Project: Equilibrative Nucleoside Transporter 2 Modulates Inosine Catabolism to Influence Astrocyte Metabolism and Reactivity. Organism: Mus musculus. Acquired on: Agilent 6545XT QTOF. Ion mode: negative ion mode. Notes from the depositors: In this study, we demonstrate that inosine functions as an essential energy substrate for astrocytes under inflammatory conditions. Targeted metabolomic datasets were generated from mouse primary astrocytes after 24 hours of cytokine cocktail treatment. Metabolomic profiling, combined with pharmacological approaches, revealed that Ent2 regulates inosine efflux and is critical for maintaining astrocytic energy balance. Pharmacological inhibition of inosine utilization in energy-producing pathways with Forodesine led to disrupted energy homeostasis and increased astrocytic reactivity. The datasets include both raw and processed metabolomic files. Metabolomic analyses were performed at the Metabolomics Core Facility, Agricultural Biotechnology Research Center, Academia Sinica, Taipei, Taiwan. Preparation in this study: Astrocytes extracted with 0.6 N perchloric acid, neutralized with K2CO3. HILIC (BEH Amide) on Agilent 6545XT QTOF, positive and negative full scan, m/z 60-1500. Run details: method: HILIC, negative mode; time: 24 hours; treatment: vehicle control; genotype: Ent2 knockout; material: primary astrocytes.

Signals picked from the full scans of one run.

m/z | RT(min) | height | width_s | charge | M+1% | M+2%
451.9 | 1.19 | 5.8e2 | 3 | - | - | -
449.9 | 1.19 | 4.3e2 | 2 | - | - | -
222.9 | 1.20 | 8.9e3 | 6 | - | - | -
224.9 | 1.20 | 1.1e3 | 6 | - | - | -
220.9 | 1.21 | 1.6e4 | 6 | - | - | -
83.0 | 1.22 | 1.9e5 | 6 | - | - | -
98.9 | 1.22 | 2.9e6 | 6 | 1 | 0 | 30
85.0 | 1.22 | 4.6e4 | 6 | - | - | -
103.0 | 1.22 | 2.9e3 | 7 | - | - | -
238.9 | 1.22 | 2.3e3 | 6 | - | - | -
67.0 | 1.23 | 8.1e3 | 6 | - | - | -
236.9 | 1.23 | 3.2e3 | 6 | - | - | -
69.0 | 1.23 | 2.9e3 | 6 | - | - | -
240.9 | 1.23 | 5.0e2 | 5 | - | - | -
249.0 | 1.24 | 2.4e3 | 13 | - | - | -
114.0 | 1.25 | 4.3e3 | 5 | - | - | -
185.9 | 1.25 | 6.8e2 | 2 | - | - | -
69.0 | 1.25 | 4.4e2 | 7 | - | - | -
255.2 | 1.26 | 3.1e3 | 4 | 1 | 20 | -
77.0 | 1.26 | 2.6e3 | 6 | - | - | -
283.3 | 1.26 | 8.3e2 | 6 | - | - | -
147.0 | 1.26 | 6.9e2 | 2 | - | - | -
64.0 | 1.26 | 4.2e2 | 2 | - | - | -
62.0 | 1.27 | 1.3e4 | 4 | - | - | -
183.9 | 1.27 | 1.7e3 | 4 | - | - | -
141.0 | 1.27 | 9.5e2 | 5 | - | - | -
59.0 | 1.27 | 9.2e2 | 6 | - | - | -
285.0 | 1.27 | 6.6e2 | 2 | - | - | -
229.0 | 1.27 | 3.0e3 | 2 | - | - | -
199.2 | 1.27 | 2.3e3 | 2 | - | - | -
344.0 | 1.27 | 1.9e3 | 2 | - | - | -
342.0 | 1.27 | 1.1e3 | 2 | - | - | -
201.0 | 1.27 | 8.2e2 | 6 | - | - | -
143.1 | 1.28 | 3.1e3 | 1 | - | - | -
199.1 | 1.28 | 2.3e3 | 2 | - | - | -
524.3 | 1.28 | 1.4e3 | 2 | - | - | -
146.0 | 1.28 | 1.1e3 | 2 | - | - | -
500.3 | 1.29 | 7.9e3 | 2 | 1 | 16 | -
75.0 | 1.29 | 5.2e3 | 2 | - | - | -
134.0 | 1.30 | 1.4e3 | 2 | - | - | -
316.9 | 1.30 | 9.4e2 | 2 | - | - | -
318.9 | 1.30 | 5.9e2 | 2 | - | - | -
171.1 | 1.37 | 4.0e2 | 3 | - | - | -
78.9 | 1.44 | 1.1e3 | 7 | - | - | -
80.9 | 1.45 | 1.3e3 | 7 | - | - | -
229.0 | 1.47 | 6.2e2 | 5 | - | - | -
344.0 | 1.48 | 8.7e2 | 7 | - | - | -
80.0 | 1.50 | 9.0e2 | 8 | - | - | -
208.0 | 1.50 | 5.8e2 | 8 | - | - | -
130.0 | 1.51 | 3.1e3 | 8 | - | - | -
115.0 | 1.51 | 6.1e2 | 8 | - | - | -
239.0 | 1.51 | 2.2e4 | 7 | 1 | 5 | 5
148.0 | 1.51 | 4.8e2 | 8 | - | - | -
124.0 | 1.52 | 3.6e3 | 7 | - | - | -
71.0 | 1.52 | 7.7e2 | 6 | - | - | -
261.0 | 1.55 | 3.7e2 | 6 | - | - | -
269.0 | 1.62 | 4.1e2 | 7 | - | - | -
134.0 | 1.68 | 4.7e3 | 9 | - | - | -
77.0 | 1.69 | 5.0e2 | 32 | - | - | -
141.0 | 1.71 | 1.1e3 | 13 | - | - | -
165.0 | 1.79 | 4.6e2 | 12 | - | - | -
121.0 | 1.80 | 1.3e3 | 26 | - | - | -
227.1 | 1.80 | 8.9e2 | 6 | - | - | -
93.0 | 1.81 | 2.2e4 | 8 | - | - | -
135.0 | 1.81 | 1.6e3 | 3 | - | - | -
112.1 | 1.81 | 6.7e2 | 9 | - | - | -
93.0 | 1.84 | 2.6e4 | 2 | 1 | 4 | 4
137.0 | 1.84 | 1.1e4 | 2 | 1 | 7 | -
198.0 | 1.85 | 3.7e3 | 4 | - | - | -
233.0 | 1.85 | 5.3e2 | 3 | - | - | -
135.0 | 1.86 | 2.4e3 | 2 | - | - | -
237.0 | 1.86 | 1.2e3 | 3 | - | - | -
258.9 | 1.86 | 3.3e3 | 2 | - | - | -
166.0 | 1.86 | 2.1e3 | 2 | - | - | -
233.1 | 1.86 | 1.5e3 | 1 | - | - | -
189.0 | 1.86 | 1.2e3 | 2 | - | - | -
88.0 | 1.86 | 7.5e2 | 2 | - | - | -
257.9 | 1.86 | 5.5e2 | 4 | - | - | -
145.0 | 1.86 | 5.3e2 | 2 | - | - | -
146.0 | 1.86 | 4.5e2 | 7 | - | - | -
200.0 | 1.87 | 1.7e3 | 5 | - | - | -
199.0 | 1.87 | 5.0e2 | 2 | - | - | -
199.0 | 1.88 | 1.4e3 | 3 | - | - | -
181.0 | 1.88 | 4.9e2 | 7 | - | - | -
97.0 | 1.89 | 1.8e3 | 8 | - | - | -
53.0 | 1.89 | 4.5e2 | 5 | - | - | -
99.0 | 1.96 | 3.9e2 | 8 | - | - | -
199.0 | 2.06 | 7.2e2 | 5 | - | - | -
258.9 | 2.10 | 4.0e3 | 5 | 1 | 12 | 10
232.9 | 2.10 | 6.2e2 | 5 | - | - | -
130.9 | 2.10 | 5.4e2 | 3 | - | - | -
203.0 | 2.10 | 4.3e2 | 3 | - | - | -
227.1 | 2.11 | 2.1e3 | 2 | - | - | -
92.9 | 2.11 | 1.8e3 | 9 | - | - | -
94.9 | 2.11 | 1.1e3 | 9 | - | - | -
257.9 | 2.11 | 7.9e2 | 5 | - | - | -
67.0 | 2.11 | 6.4e2 | 34 | - | - | -
128.9 | 2.11 | 5.8e2 | 2 | - | - | -
98.9 | 2.11 | 2.2e5 | 34 | 1 | 0 | 24
83.0 | 2.11 | 1.6e4 | 6 | - | - | -
85.0 | 2.11 | 4.1e3 | 8 | - | - | -
157.0 | 2.12 | 1.3e3 | 6 | - | - | -
223.0 | 2.14 | 4.3e2 | 5 | - | - | -
118.0 | 2.15 | 6.6e2 | 6 | - | - | -
219.0 | 2.16 | 5.2e2 | 6 | - | - | -
175.1 | 2.16 | 4.9e2 | 6 | - | - | -
267.1 | 2.18 | 3.8e2 | 9 | - | - | -
164.1 | 2.21 | 1.2e3 | 7 | - | - | -
71.0 | 2.22 | 5.7e2 | 7 | - | - | -
187.0 | 2.23 | 4.1e4 | 5 | 1 | 4 | 1
89.0 | 2.23 | 1.2e4 | 6 | 1 | 4 | -
115.0 | 2.23 | 7.4e3 | 5 | - | - | -
186.0 | 2.23 | 7.2e3 | 5 | - | - | -
114.0 | 2.23 | 1.8e3 | 5 | - | - | -
87.0 | 2.23 | 4.4e2 | 4 | - | - | -
203.1 | 2.25 | 5.1e2 | 7 | - | - | -
146.0 | 2.26 | 8.2e2 | 6 | - | - | -
88.0 | 2.29 | 3.8e2 | 6 | - | - | -
150.0 | 2.30 | 4.2e2 | 8 | - | - | -
355.1 | 2.33 | 6.8e2 | 10 | - | - | -
260.1 | 2.34 | 4.6e3 | 5 | 1 | 10 | -
257.9 | 2.34 | 4.5e2 | 21 | - | - | -
216.1 | 2.35 | 2.2e3 | 5 | - | - | -
159.1 | 2.35 | 1.7e3 | 4 | - | - | -
329.1 | 2.36 | 4.2e2 | 4 | - | - | -
218.1 | 2.37 | 1.6e3 | 5 | - | - | -
141.0 | 2.40 | 5.2e2 | 6 | - | - | -
173.0 | 2.40 | 4.7e2 | 23 | - | - | -
65.0 | 2.41 | 4.9e2 | 4 | - | - | -
59.0 | 2.41 | 4.1e2 | 4 | - | - | -
130.1 | 2.43 | 3.2e3 | 16 | - | - | -
72.0 | 2.44 | 1.1e3 | 3 | - | - | -
134.1 | 2.47 | 6.1e2 | 5 | - | - | -
214.0 | 2.48 | 5.0e4 | 4 | 1 | 5 | 22
197.0 | 2.48 | 1.4e3 | 4 | - | - | -
345.2 | 2.48 | 1.2e3 | 3 | - | - | -
117.0 | 2.48 | 1.1e3 | 4 | - | - | -
140.0 | 2.48 | 4.8e2 | 3 | - | - | -
451.0 | 2.48 | 4.5e2 | 2 | - | - | -
236.0 | 2.49 | 4.1e2 | 2 | - | - | -
328.0 | 2.52 | 1.1e4 | 3 | 1 | 7 | -
151.0 | 2.52 | 4.4e3 | 5 | - | - | -
219.0 | 2.52 | 6.7e2 | 3 | - | - | -
148.0 | 2.52 | 6.3e2 | 3 | - | - | -
108.0 | 2.52 | 5.3e2 | 3 | - | - | -
334.1 | 2.52 | 4.4e2 | 3 | - | - | -
212.0 | 2.53 | 8.6e2 | 3 | - | - | -
93.0 | 2.54 | 9.9e3 | 3 | 1 | 5 | -
137.0 | 2.55 | 4.3e3 | 3 | - | - | -
217.0 | 2.55 | 4.8e2 | 8 | - | - | -
237.1 | 2.56 | 5.5e3 | 2 | 1 | 9 | -
82.0 | 2.56 | 5.7e2 | 4 | - | - | -
98.0 | 2.56 | 4.6e2 | 3 | - | - | -
128.0 | 2.56 | 3.4e4 | 3 | 1 | 4 | -
146.0 | 2.56 | 1.2e3 | 3 | - | - | -
74.0 | 2.56 | 7.3e2 | 3 | - | - | -
84.0 | 2.56 | 4.5e2 | 3 | - | - | -
77.0 | 2.62 | 1.9e3 | 55 | - | - | -
77.0 | 2.64 | 1.7e3 | 31 | - | - | -
165.0 | 2.64 | 1.4e3 | 20 | - | - | -
121.0 | 2.68 | 4.2e3 | 34 | - | - | -
190.0 | 2.70 | 4.9e2 | 36 | - | - | -
146.0 | 2.71 | 9.8e2 | 42 | - | - | -
249.0 | 2.72 | 1.7e3 | 9 | - | - | -
271.0 | 2.82 | 1.8e3 | 12 | - | - | -
137.0 | 2.86 | 4.6e2 | 7 | - | - | -
352.1 | 2.87 | 3.2e3 | 2 | - | - | -
59.0 | 2.87 | 6.5e2 | 7 | - | - | -
287.0 | 2.87 | 4.4e2 | 12 | - | - | -
180.1 | 2.92 | 1.0e3 | 7 | - | - | -
116.1 | 2.95 | 1.3e3 | 14 | - | - | -
271.0 | 2.98 | 1.7e3 | 13 | - | - | -
237.1 | 3.00 | 1.0e3 | 4 | - | - | -
128.0 | 3.02 | 1.3e4 | 5 | 1 | 5 | -
81.0 | 3.04 | 3.7e2 | 6 | - | - | -
124.0 | 3.05 | 1.2e5 | 6 | 1 | 2 | 2
80.0 | 3.05 | 5.1e4 | 5 | 1 | 1 | 3
249.0 | 3.05 | 3.2e3 | 5 | - | - | -
146.0 | 3.06 | 5.6e2 | 4 | - | - | -
84.0 | 3.07 | 4.4e2 | 4 | - | - | -
98.0 | 3.07 | 3.8e2 | 3 | - | - | -
217.0 | 3.11 | 1.5e3 | 15 | - | - | -
67.0 | 3.15 | 4.0e2 | 12 | - | - | -
173.0 | 3.15 | 4.0e2 | 7 | - | - | -
201.0 | 3.15 | 1.3e3 | 14 | - | - | -
181.1 | 3.15 | 1.1e3 | 7 | - | - | -
187.1 | 3.17 | 6.0e2 | 4 | - | - | -
249.0 | 3.21 | 1.5e3 | 71 | - | - | -
154.9 | 3.21 | 6.9e2 | 8 | - | - | -
173.0 | 3.22 | 8.9e2 | 9 | - | - | -
135.0 | 3.25 | 7.0e2 | 11 | - | - | -
95.0 | 3.27 | 7.3e2 | 49 | - | - | -
119.0 | 3.29 | 4.1e3 | 2 | - | - | -
114.1 | 3.29 | 1.5e3 | 13 | - | - | -
141.0 | 3.30 | 2.3e3 | 4 | - | - | -
392.9 | 3.30 | 1.7e3 | 4 | - | - | -
294.9 | 3.30 | 9.3e2 | 3 | - | - | -
159.0 | 3.30 | 6.0e2 | 4 | - | - | -
490.9 | 3.30 | 1.3e3 | 5 | - | - | -
394.9 | 3.30 | 5.3e2 | 4 | - | - | -
